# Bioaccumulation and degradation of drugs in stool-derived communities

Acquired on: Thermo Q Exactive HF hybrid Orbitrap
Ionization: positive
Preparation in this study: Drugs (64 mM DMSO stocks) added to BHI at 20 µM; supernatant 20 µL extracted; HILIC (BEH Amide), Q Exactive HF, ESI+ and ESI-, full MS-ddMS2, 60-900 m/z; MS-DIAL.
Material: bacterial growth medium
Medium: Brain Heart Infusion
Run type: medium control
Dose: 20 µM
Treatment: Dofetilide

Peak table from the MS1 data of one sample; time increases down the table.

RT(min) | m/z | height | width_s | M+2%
0.80 | 123.0967 | 4.0e5 | 4 | -
0.80 | 287.1603 | 3.5e5 | 5 | -
0.80 | 425.2761 | 3.5e5 | 4 | -
0.80 | 434.1957 | 3.4e5 | 4 | -
0.80 | 352.1633 | 3.4e5 | 3 | -
0.80 | 425.1169 | 3.3e5 | 2 | -
0.81 | 423.1033 | 1.1e6 | 4 | -
0.81 | 255.1341 | 8.3e5 | 7 | -
0.81 | 396.2132 | 6.8e5 | 3 | -
0.81 | 200.0854 | 3.6e5 | 3 | -
0.81 | 478.1433 | 3.3e5 | 4 | -
0.81 | 344.2182 | 2.6e6 | 8 | -
0.81 | 245.1498 | 1.9e6 | 6 | -
0.81 | 252.1496 | 1.6e6 | 7 | -
0.81 | 255.1704 | 5.4e5 | 6 | -
0.81 | 267.1325 | 5.0e5 | 6 | -
0.81 | 252.1344 | 4.5e5 | 8 | -
0.81 | 303.1553 | 3.8e5 | 7 | -
0.81 | 268.1294 | 3.7e5 | 5 | -
0.81 | 196.1081 | 3.5e5 | 2 | -
0.82 | 299.0327 | 1.6e6 | 5 | -
0.82 | 180.9898 | 1.6e6 | 15 | -
0.82 | 266.1654 | 1.2e6 | 6 | -
0.82 | 129.0660 | 9.6e5 | 5 | -
0.82 | 236.0953 | 6.0e5 | 5 | -
0.82 | 153.1023 | 4.5e5 | 9 | -
0.82 | 249.0059 | 4.5e5 | 3 | -
0.82 | 360.0187 | 3.5e5 | 6 | -
0.82 | 387.0886 | 3.4e5 | 2 | -
0.82 | 152.1435 | 3.4e5 | 2 | -
0.83 | 277.1396 | 1.2e6 | 6 | -
0.83 | 113.0348 | 8.7e5 | 4 | -
0.83 | 340.0592 | 8.5e5 | 5 | -
0.83 | 143.0816 | 7.5e5 | 7 | -
0.83 | 192.0767 | 6.2e5 | 6 | -
0.83 | 187.1077 | 6.0e5 | 5 | -
0.83 | 328.1767 | 5.8e5 | 5 | -
0.83 | 366.2003 | 5.2e5 | 6 | -
0.83 | 214.1070 | 4.6e5 | 16 | -
0.83 | 520.2407 | 4.1e5 | 3 | -
0.83 | 464.1283 | 3.9e5 | 3 | -
0.83 | 175.1190 | 3.5e5 | 13 | -
0.84 | 192.0690 | 1.1e6 | 6 | -
0.84 | 480.1548 | 8.6e5 | 3 | -
0.84 | 285.1446 | 3.8e5 | 17 | -
0.84 | 110.0203 | 4.6e6 | 11 | -
0.84 | 172.0969 | 1.3e6 | 10 | -
0.85 | 252.0843 | 4.3e5 | 5 | -
0.85 | 179.0791 | 3.5e5 | 4 | -
0.86 | 88.1125 | 4.5e6 | 15 | -
0.86 | 197.1109 | 2.4e6 | 6 | -
0.86 | 115.0868 | 1.8e6 | 5 | -
0.86 | 116.1436 | 1.4e6 | 15 | -
0.86 | 398.0218 | 1.3e6 | 5 | -
0.86 | 285.0168 | 1.3e6 | 5 | -
0.86 | 326.0434 | 1.1e6 | 5 | -
0.86 | 152.0707 | 1.1e6 | 12 | -
0.86 | 280.0374 | 7.6e5 | 4 | -
0.86 | 254.1501 | 6.6e5 | 9 | -
0.86 | 130.1592 | 5.4e5 | 8 | -
0.86 | 305.1133 | 5.2e5 | 6 | -
0.86 | 328.0592 | 1.2e6 | 7 | -
0.86 | 477.2437 | 1.2e6 | 3 | -
0.86 | 509.1810 | 1.1e6 | 5 | -
0.86 | 266.0903 | 1.1e6 | 4 | -
0.86 | 466.1409 | 9.9e5 | 5 | -
0.86 | 283.1088 | 6.4e5 | 12 | -
0.86 | 223.1805 | 5.6e5 | 8 | -
0.86 | 239.1025 | 4.3e5 | 6 | -
0.86 | 143.9592 | 3.9e5 | 9 | -
0.87 | 99.0556 | 3.0e6 | 5 | -
0.87 | 170.0813 | 1.9e6 | 6 | -
0.87 | 323.0801 | 1.6e6 | 7 | -
0.87 | 268.1657 | 1.4e6 | 7 | -
0.87 | 245.0954 | 1.2e6 | 3 | -
0.87 | 74.5233 | 9.3e5 | 6 | -
0.87 | 177.1387 | 8.8e5 | 9 | -
0.87 | 209.1285 | 7.2e5 | 6 | -
0.87 | 369.0857 | 6.2e5 | 6 | -
0.87 | 74.5247 | 6.2e5 | 7 | -
0.87 | 284.1006 | 6.1e5 | 6 | -
0.87 | 139.0867 | 5.3e5 | 7 | -
0.87 | 337.1398 | 4.9e5 | 7 | -
0.87 | 288.1919 | 3.6e5 | 8 | -
0.88 | 455.2615 | 9.8e5 | 4 | -
0.88 | 214.1267 | 7.2e5 | 9 | -
0.88 | 313.1434 | 6.5e5 | 32 | -
0.88 | 594.1425 | 3.6e5 | 3 | -
0.88 | 141.0659 | 3.6e5 | 11 | -
0.88 | 136.0618 | 4.1e6 | 7 | -
0.88 | 141.1023 | 7.8e5 | 6 | -
0.88 | 113.1076 | 6.9e5 | 7 | -
0.88 | 481.1384 | 6.3e5 | 3 | -
0.88 | 224.1030 | 3.4e5 | 5 | -
0.89 | 257.1649 | 1.4e6 | 8 | -
0.89 | 524.1803 | 9.8e5 | 5 | -
0.89 | 233.1033 | 7.6e5 | 6 | -
0.89 | 539.2396 | 6.6e5 | 3 | -
0.90 | 470.2614 | 1.6e6 | 4 | -
0.90 | 274.1186 | 7.4e5 | 5 | -
0.90 | 127.0503 | 6.9e5 | 6 | -
0.90 | 469.2774 | 6.1e5 | 3 | -
0.90 | 183.0765 | 4.3e5 | 3 | -
0.90 | 179.0451 | 4.2e5 | 4 | -
0.90 | 114.0552 | 3.4e6 | 6 | -
0.90 | 131.0816 | 1.9e6 | 5 | -
0.91 | 61.0402 | 4.0e6 | 2 | -
0.91 | 243.1485 | 3.6e6 | 8 | -
0.91 | 183.0952 | 3.0e6 | 5 | -
0.91 | 249.1345 | 9.8e5 | 7 | -
0.91 | 379.1064 | 8.2e5 | 5 | -
0.91 | 491.2590 | 5.0e5 | 6 | -
0.91 | 154.1590 | 4.8e5 | 9 | -
0.91 | 538.1958 | 4.8e5 | 5 | -
0.91 | 485.2595 | 4.2e5 | 2 | -
0.91 | 200.1646 | 3.5e5 | 18 | -
0.92 | 261.1270 | 3.8e6 | 10 | 25
0.92 | 338.0798 | 2.7e6 | 5 | -
0.92 | 118.0653 | 1.8e6 | 24 | -
0.92 | 209.1649 | 1.6e6 | 13 | -
0.92 | 105.0701 | 1.0e6 | 7 | -
0.92 | 238.1187 | 9.7e5 | 6 | -
0.92 | 539.1798 | 4.4e5 | 5 | -
0.92 | 249.1444 | 4.1e5 | 7 | -
0.92 | 153.0635 | 3.9e5 | 3 | -
0.92 | 467.2866 | 3.8e5 | 10 | -
0.92 | 305.1607 | 3.7e5 | 4 | -
0.92 | 282.1197 | 2.0e6 | 5 | -
0.92 | 342.0749 | 7.0e5 | 5 | -
0.92 | 224.0117 | 6.7e5 | 14 | -
0.92 | 266.0516 | 5.2e5 | 5 | -
0.93 | 238.1338 | 2.0e6 | 7 | -
0.93 | 201.9910 | 1.2e6 | 4 | -
0.93 | 210.1144 | 1.2e6 | 5 | -
0.93 | 215.0698 | 1.0e6 | 4 | -
0.93 | 144.1383 | 5.3e5 | 5 | -
0.93 | 487.2586 | 4.8e5 | 7 | -
0.93 | 216.0769 | 4.2e5 | 7 | -
0.93 | 193.0878 | 3.6e5 | 4 | -
0.94 | 204.0867 | 3.6e6 | 7 | -
0.94 | 163.0866 | 8.3e5 | 9 | -
0.94 | 168.0656 | 5.7e5 | 5 | -
0.94 | 209.1181 | 3.6e5 | 4 | -
0.95 | 158.1177 | 1.1e6 | 28 | -
0.95 | 516.1639 | 5.6e5 | 3 | -
0.95 | 175.1230 | 4.7e5 | 5 | -
0.95 | 116.0708 | 3.3e6 | 9 | -
0.95 | 192.0879 | 8.6e5 | 5 | -
0.95 | 199.0871 | 6.3e5 | 9 | -
0.95 | 144.0809 | 5.4e5 | 9 | -
0.95 | 337.0960 | 4.6e5 | 8 | -
0.95 | 313.1759 | 3.7e5 | 10 | -
0.96 | 204.1231 | 4.1e6 | 6 | -
0.96 | 294.1183 | 3.1e6 | 7 | -
0.96 | 182.0812 | 2.7e6 | 6 | -
0.96 | 226.0686 | 2.0e6 | 7 | -
0.96 | 200.0918 | 1.3e6 | 8 | -
0.96 | 249.1235 | 9.2e5 | 8 | -
0.96 | 202.1074 | 8.1e5 | 5 | -
0.96 | 258.0739 | 7.7e5 | 4 | -
0.96 | 485.2764 | 5.6e5 | 5 | -
0.96 | 164.0706 | 5.0e5 | 6 | -
0.96 | 493.1483 | 4.9e5 | 3 | -
0.96 | 274.0122 | 3.9e5 | 5 | -
0.97 | 315.0638 | 1.4e6 | 4 | -
0.97 | 265.0005 | 9.0e5 | 5 | -
0.97 | 515.1801 | 8.0e5 | 3 | -
0.97 | 223.1441 | 7.5e5 | 6 | -
0.97 | 200.1394 | 5.4e5 | 7 | -
0.97 | 265.1177 | 5.3e5 | 10 | -
0.97 | 162.0761 | 5.0e5 | 5 | -
0.97 | 306.0273 | 3.9e5 | 3 | -
0.97 | 205.0643 | 1.2e6 | 7 | -
0.97 | 129.0660 | 7.7e5 | 7 | -
0.97 | 483.2429 | 5.3e5 | 4 | -
0.99 | 85.0400 | 1.2e6 | 6 | -
0.99 | 144.1019 | 9.2e5 | 7 | -
0.99 | 133.0318 | 7.5e5 | 4 | -
0.99 | 100.0396 | 5.5e5 | 3 | -
0.99 | 146.0812 | 5.1e5 | 9 | -
0.99 | 280.1059 | 2.1e6 | 9 | -
0.99 | 414.0960 | 1.1e6 | 5 | -
0.99 | 231.9903 | 9.4e5 | 5 | -
0.99 | 151.0424 | 7.8e5 | 4 | -
0.99 | 60.5368 | 7.2e5 | 9 | -
0.99 | 228.1235 | 6.5e5 | 9 | -
0.99 | 483.2930 | 5.6e5 | 6 | -
0.99 | 60.5378 | 5.5e5 | 9 | -
0.99 | 328.1869 | 4.0e5 | 10 | -
0.99 | 458.1415 | 3.9e5 | 3 | -
1.00 | 356.2181 | 4.1e6 | 6 | -
1.00 | 197.1285 | 3.0e6 | 10 | -
1.00 | 190.1074 | 2.9e6 | 6 | -
1.00 | 213.9798 | 2.9e6 | 6 | -
1.00 | 433.2423 | 2.3e6 | 11 | -
1.00 | 257.1496 | 2.0e6 | 9 | -
1.00 | 331.2061 | 2.0e6 | 9 | -
1.00 | 154.9903 | 2.0e6 | 8 | -
1.00 | 287.2078 | 1.6e6 | 11 | -
1.00 | 398.0646 | 1.6e6 | 5 | -
1.00 | 300.1919 | 1.3e6 | 6 | -
1.00 | 505.2748 | 1.1e6 | 6 | -
1.00 | 269.1496 | 6.9e5 | 9 | -
1.00 | 174.0762 | 6.8e5 | 7 | -
1.00 | 371.0539 | 6.5e5 | 5 | -
1.00 | 233.0591 | 6.1e5 | 4 | -
1.00 | 373.2447 | 5.8e5 | 7 | -
1.00 | 449.2163 | 5.5e5 | 9 | -
1.00 | 165.1024 | 5.3e5 | 25 | -
1.00 | 258.1337 | 5.2e5 | 9 | -
1.00 | 223.1077 | 5.1e5 | 8 | -
1.00 | 470.1700 | 4.4e5 | 3 | -
1.00 | 250.9673 | 4.1e5 | 5 | -
1.00 | 374.2287 | 4.0e5 | 7 | -
1.00 | 362.1923 | 3.7e5 | 7 | -
1.01 | 129.1024 | 2.2e6 | 5 | -
1.01 | 357.0381 | 2.1e6 | 5 | -
1.01 | 386.0646 | 9.8e5 | 4 | -
1.01 | 265.1911 | 8.6e5 | 7 | -
1.01 | 224.1182 | 7.8e5 | 8 | -
1.01 | 291.9938 | 6.8e5 | 5 | -
1.01 | 345.0383 | 5.7e5 | 4 | -
1.01 | 270.0949 | 5.3e5 | 8 | -
1.01 | 455.1226 | 5.0e5 | 6 | -
1.01 | 268.1180 | 4.9e5 | 12 | -
1.01 | 164.0740 | 4.5e5 | 4 | -
1.01 | 273.0170 | 4.1e5 | 5 | -
1.01 | 368.1584 | 3.6e5 | 10 | -
1.01 | 413.1122 | 6.8e5 | 4 | -
1.01 | 144.0656 | 6.6e5 | 11 | -
1.01 | 378.2009 | 5.5e5 | 9 | -
1.01 | 107.0606 | 5.2e5 | 6 | -
1.02 | 169.0795 | 2.0e6 | 7 | -
1.02 | 231.1340 | 1.5e6 | 6 | -
1.02 | 173.0921 | 5.2e5 | 6 | -
1.02 | 243.1128 | 3.9e5 | 8 | -
1.02 | 375.2603 | 3.5e5 | 9 | -
1.03 | 428.2588 | 1.9e6 | 7 | -
1.03 | 352.1844 | 1.8e6 | 7 | -
1.03 | 277.1184 | 1.5e6 | 5 | -
1.03 | 298.1162 | 1.4e6 | 6 | -
1.03 | 259.1077 | 1.3e6 | 7 | -
1.03 | 345.1658 | 9.4e5 | 7 | -
1.03 | 140.0707 | 2.1e6 | 16 | -
1.03 | 449.2372 | 1.6e6 | 7 | -
1.03 | 184.0970 | 1.1e6 | 5 | -
1.03 | 456.3181 | 9.3e5 | 8 | -
1.03 | 289.1758 | 6.7e5 | 8 | -
1.03 | 212.1281 | 6.4e5 | 7 | -
1.03 | 217.1183 | 6.3e5 | 7 | -
1.03 | 274.1762 | 6.2e5 | 11 | -
1.03 | 154.0499 | 4.8e5 | 6 | -
1.03 | 239.1007 | 4.2e5 | 5 | -
1.04 | 215.1391 | 4.2e6 | 7 | -
1.04 | 146.1176 | 2.2e6 | 5 | -
1.04 | 283.1288 | 4.9e5 | 7 | -
1.04 | 205.0972 | 4.8e5 | 4 | -
1.04 | 299.1603 | 3.9e5 | 7 | -
1.04 | 241.1183 | 3.9e5 | 8 | -
1.05 | 245.1496 | 1.8e6 | 9 | -
1.05 | 139.0502 | 1.2e6 | 3 | -
1.05 | 236.1006 | 8.4e5 | 4 | -
1.05 | 465.1074 | 5.1e5 | 3 | -
1.05 | 232.0828 | 4.7e5 | 5 | -
1.05 | 197.0923 | 3.2e6 | 5 | -
1.05 | 186.1237 | 1.4e6 | 6 | -
1.05 | 228.0867 | 6.5e5 | 5 | -
1.05 | 188.0917 | 6.4e5 | 5 | -
1.05 | 522.1645 | 5.5e5 | 4 | -
1.05 | 222.0795 | 4.9e5 | 8 | -
1.05 | 268.0727 | 3.6e5 | 4 | -
1.06 | 440.2144 | 1.2e6 | 3 | -
1.06 | 128.1071 | 9.7e5 | 10 | -
1.06 | 233.1131 | 6.3e5 | 13 | -
1.06 | 195.1129 | 6.1e5 | 7 | -
1.06 | 494.1335 | 5.2e5 | 3 | -
1.06 | 216.1425 | 4.7e5 | 7 | -
1.06 | 158.1288 | 4.3e5 | 5 | -
1.06 | 312.1918 | 3.4e5 | 14 | -
1.06 | 127.0868 | 3.3e5 | 8 | -
1.07 | 453.1981 | 3.1e6 | 3 | -
1.07 | 198.1238 | 2.8e6 | 8 | -
1.07 | 109.0763 | 2.3e6 | 9 | -
1.07 | 363.0748 | 8.4e5 | 4 | -
1.07 | 249.0845 | 7.6e5 | 2 | -
1.07 | 253.1178 | 5.2e5 | 14 | -
1.07 | 240.1343 | 4.6e5 | 7 | -
1.07 | 281.0220 | 4.0e5 | 4 | -
1.07 | 322.0485 | 3.8e6 | 5 | 8
1.07 | 261.0905 | 2.5e6 | 6 | -
1.07 | 507.1177 | 1.6e6 | 3 | -
1.07 | 229.0642 | 7.1e5 | 6 | -
1.07 | 473.2611 | 3.9e5 | 16 | -
1.07 | 217.1336 | 3.8e5 | 8 | -
1.08 | 356.0363 | 6.9e5 | 6 | -
1.09 | 163.1230 | 4.1e6 | 7 | -
1.09 | 541.1046 | 5.6e5 | 4 | -
1.09 | 299.1754 | 4.3e5 | 5 | -
1.09 | 281.1080 | 3.4e5 | 15 | -
1.09 | 138.0914 | 8.2e5 | 11 | -
1.10 | 198.0586 | 4.0e5 | 5 | -
1.10 | 262.0939 | 3.3e5 | 5 | -
1.11 | 883.2857 | 4.6e6 | 4 | 26
1.11 | 110.5374 | 4.4e6 | 5 | -
1.11 | 229.1333 | 3.5e6 | 14 | -
1.11 | 363.1610 | 2.1e6 | 5 | -
1.11 | 438.1989 | 1.1e6 | 4 | -
1.11 | 110.7857 | 1.0e6 | 6 | -
1.11 | 110.7882 | 8.8e5 | 6 | -
1.11 | 446.1375 | 8.7e5 | 4 | -
1.11 | 439.5541 | 8.0e5 | 4 | -
1.11 | 444.7621 | 8.0e5 | 3 | -
1.11 | 500.1996 | 6.9e5 | 3 | -
1.11 | 111.0339 | 5.0e5 | 4 | -
1.11 | 625.2474 | 4.7e5 | 8 | -
1.11 | 509.1336 | 4.7e5 | 3 | -
1.11 | 111.0363 | 4.1e5 | 7 | -
1.11 | 164.1264 | 4.0e5 | 7 | -
1.11 | 60.0450 | 2.9e6 | 29 | -
1.11 | 324.0644 | 1.2e6 | 5 | -
1.11 | 89.1158 | 5.0e5 | 28 | -
1.12 | 492.1178 | 5.9e5 | 5 | -
1.12 | 365.0912 | 3.4e5 | 7 | -
1.13 | 229.1184 | 4.4e6 | 5 | -
1.13 | 116.1072 | 7.9e5 | 7 | -
1.13 | 84.0449 | 5.2e5 | 21 | -
1.13 | 526.1056 | 4.9e5 | 7 | -
1.14 | 171.0765 | 4.0e6 | 4 | -
1.14 | 464.1291 | 1.9e6 | 12 | -
1.14 | 480.1027 | 1.1e6 | 12 | -
1.14 | 176.0917 | 9.1e5 | 4 | -
1.14 | 214.1080 | 4.2e5 | 8 | -
1.14 | 123.0918 | 4.1e6 | 2 | -
1.14 | 158.0813 | 2.9e6 | 5 | -
1.14 | 442.3256 | 6.3e5 | 4 | -
1.14 | 105.0662 | 6.1e5 | 7 | -
1.15 | 153.0659 | 1.4e6 | 4 | -
1.15 | 181.0795 | 8.2e5 | 8 | -
1.15 | 136.0428 | 4.4e5 | 7 | -
1.15 | 198.0875 | 3.8e5 | 4 | -
1.16 | 166.0976 | 2.8e6 | 40 | -
1.16 | 215.1179 | 2.0e6 | 9 | -
1.16 | 247.1112 | 1.9e6 | 11 | -
1.16 | 152.0707 | 1.2e6 | 9 | -
1.16 | 686.2352 | 1.1e6 | 9 | -
1.16 | 251.1755 | 7.7e5 | 12 | -
1.16 | 477.1186 | 6.9e5 | 5 | -
1.16 | 423.1990 | 6.2e5 | 4 | -
1.16 | 193.0586 | 4.7e5 | 4 | -
1.16 | 190.0976 | 4.2e5 | 9 | -
1.16 | 72.0449 | 3.7e5 | 5 | -
1.16 | 224.2011 | 3.4e5 | 3 | -
1.16 | 146.1176 | 1.1e6 | 6 | -
1.16 | 307.0490 | 1.0e6 | 5 | -
1.16 | 213.0871 | 5.4e5 | 5 | -
1.16 | 487.2302 | 3.5e5 | 4 | -
1.17 | 196.0799 | 1.7e6 | 6 | -
1.17 | 267.0776 | 1.3e6 | 7 | -
1.17 | 100.0396 | 1.2e6 | 5 | -
1.17 | 312.0277 | 1.1e6 | 6 | -
1.17 | 234.0849 | 1.0e6 | 5 | -
1.17 | 129.0660 | 7.8e5 | 5 | -
1.17 | 213.1003 | 6.2e5 | 6 | -
1.17 | 271.1766 | 5.1e5 | 7 | -
1.17 | 283.0514 | 3.6e5 | 5 | -
1.18 | 246.0991 | 4.5e6 | 7 | 13
1.18 | 185.1114 | 8.6e5 | 7 | -
1.18 | 303.1485 | 6.3e5 | 8 | -
1.18 | 61.2742 | 3.8e5 | 8 | -
1.18 | 314.0903 | 3.6e5 | 8 | -
1.18 | 247.0914 | 2.1e6 | 7 | -
1.18 | 248.1135 | 5.1e5 | 8 | -
1.18 | 328.9156 | 4.0e5 | 11 | -
1.19 | 282.1198 | 2.6e6 | 7 | -
1.19 | 298.1164 | 1.6e6 | 11 | -
1.20 | 290.1534 | 4.4e6 | 6 | 5
1.20 | 293.1133 | 2.1e6 | 6 | -
1.20 | 156.1133 | 8.5e5 | 7 | -
1.20 | 156.1384 | 5.7e5 | 9 | -
1.20 | 61.2732 | 4.5e5 | 8 | -
1.20 | 86.0969 | 4.4e6 | 3 | -
1.20 | 260.1059 | 1.2e6 | 9 | -
1.20 | 281.1860 | 6.3e5 | 7 | -
1.20 | 278.1863 | 4.9e5 | 7 | -
1.20 | 207.1493 | 3.5e5 | 9 | -
1.21 | 321.1922 | 9.3e5 | 8 | -
1.21 | 200.9958 | 6.4e5 | 18 | -
1.22 | 376.0592 | 6.4e5 | 6 | -
1.22 | 250.1166 | 4.4e5 | 11 | -
1.22 | 222.0874 | 4.0e5 | 5 | -
1.22 | 231.0799 | 3.7e5 | 9 | -
1.22 | 214.1339 | 7.5e5 | 10 | -
1.22 | 206.0562 | 5.0e5 | 7 | -
1.23 | 111.0920 | 4.2e6 | 8 | -
1.23 | 211.1078 | 1.6e6 | 12 | -
1.23 | 139.1231 | 1.6e6 | 7 | -
1.23 | 364.1685 | 9.4e5 | 5 | -
1.23 | 150.1108 | 9.2e5 | 7 | -
1.23 | 441.9693 | 6.7e5 | 3 | -
1.23 | 295.1112 | 4.9e5 | 9 | -
